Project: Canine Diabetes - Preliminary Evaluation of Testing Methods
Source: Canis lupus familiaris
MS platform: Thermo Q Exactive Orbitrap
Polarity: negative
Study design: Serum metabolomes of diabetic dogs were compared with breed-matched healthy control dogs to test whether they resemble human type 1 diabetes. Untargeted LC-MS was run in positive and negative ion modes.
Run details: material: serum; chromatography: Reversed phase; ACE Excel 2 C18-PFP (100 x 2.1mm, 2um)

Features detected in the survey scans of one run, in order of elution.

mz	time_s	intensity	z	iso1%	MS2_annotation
118.016	3	1.2e7	-	-	C3H4NO4-
136.026	3	3.0e6	-	-
117.021	3	2.6e6	-	-
116.026	3	1.9e6	1	6
108.032	3	1.7e6	-	-
112.015	3	1.4e6	1	4
131.036	3	1.3e6	-	-
142.016	3	1.3e6	-	-
135.043	3	1.1e6	-	-
111.031	3	1.0e6	-	-
150.053	3	7.9e5	-	-
130.041	3	7.5e5	-	-
150.042	3	7.4e5	-	-
109.016	3	6.3e5	-	-
120.020	3	5.0e5	-	-
93.020	4	1.7e6	-	-
160.038	4	1.4e6	-	-
107.036	4	1.3e6	-	-
120.032	4	8.4e5	-	-
145.027	4	7.0e5	-	-
163.908	4	6.0e5	-	-
145.052	4	4.7e5	-	-
112.986	4	1.6e7	-	-
106.041	4	7.1e6	1	6
248.961	4	1.9e6	-	-
180.973	4	1.7e6	-	-
82.954	4	7.1e5	-	-
109.041	4	6.7e5	-	-
830.592	4	6.1e5	1	53
854.592	4	5.0e5	1	51
116.929	4	1.2e7	-	-
144.923	4	3.2e6	-	-
100.933	4	2.9e6	-	-
173.926	4	1.2e6	-	-
129.936	4	1.0e6	-	-
184.916	4	1.0e6	-	-
115.921	4	6.4e5	-	-
114.934	4	6.0e5	-	-
192.929	4	5.0e5	-	-
190.928	4	2.6e6	-	-
146.939	4	1.4e6	-	-
242.943	4	7.6e5	-	-
258.916	4	5.7e5	-	-
187.929	5	8.5e5	1	22
88.004	5	1.4e6	-	-
83.025	5	1.3e6	-	-
161.046	6	1.0e6	1	6
207.051	6	8.3e5	1	8	C7H11O7-
160.842	7	4.9e5	-	-
72.993	9	4.7e5	-	-
100.004	10	1.0e6	1	4
85.004	12	9.3e5	-	-
118.999	23	5.7e5	1	4	C3H3O5-
88.988	30	4.1e7	1	2
91.003	30	4.7e6	-	-
220.939	30	1.0e6	-	-
116.983	32	4.1e6	1	3	C3HO5-
202.941	35	1.2e6	1	5
174.956	35	3.3e6	1	3
178.978	35	9.9e5	1	4
218.946	35	7.9e5	-	-
262.936	35	6.2e5	1	5
200.965	37	5.9e6	1	4
156.975	37	4.2e6	1	3
110.970	37	2.2e6	1	2
312.943	37	1.5e6	1	6
424.920	37	9.6e5	-	-
84.990	37	5.6e5	-	-
246.945	38	2.3e6	-	-
314.932	38	2.2e6	-	-
290.935	38	8.2e5	-	-
224.963	38	8.1e5	-	-
446.904	38	5.2e5	-	-
358.922	38	5.1e5	-	-
268.953	38	4.7e5	-	-
248.960	39	2.7e7	1	4
316.948	39	2.1e7	1	6
384.935	39	1.4e7	-	-
180.973	39	1.4e7	1	3
452.923	39	1.1e7	-	-
520.910	39	7.4e6	-	-
112.986	39	7.3e7	1	2
510.882	39	8.5e5	-	-
578.869	39	6.5e5	-	-
296.890	40	6.4e6	-	-
238.932	40	6.2e6	-	-
298.887	40	4.1e6	-	-
170.944	40	3.8e6	-	-
306.919	40	3.6e6	-	-
364.878	40	2.1e6	-	-
240.929	40	1.9e6	-	-
366.875	40	1.3e6	-	-
172.941	40	1.2e6	-	-
374.907	40	1.2e6	-	-
308.916	40	1.1e6	-	-
102.957	41	2.7e7	-	-
104.954	41	1.0e7	-	-
228.903	41	6.5e6	-	-
92.928	41	4.7e7	-	-
94.925	41	3.1e7	-	-
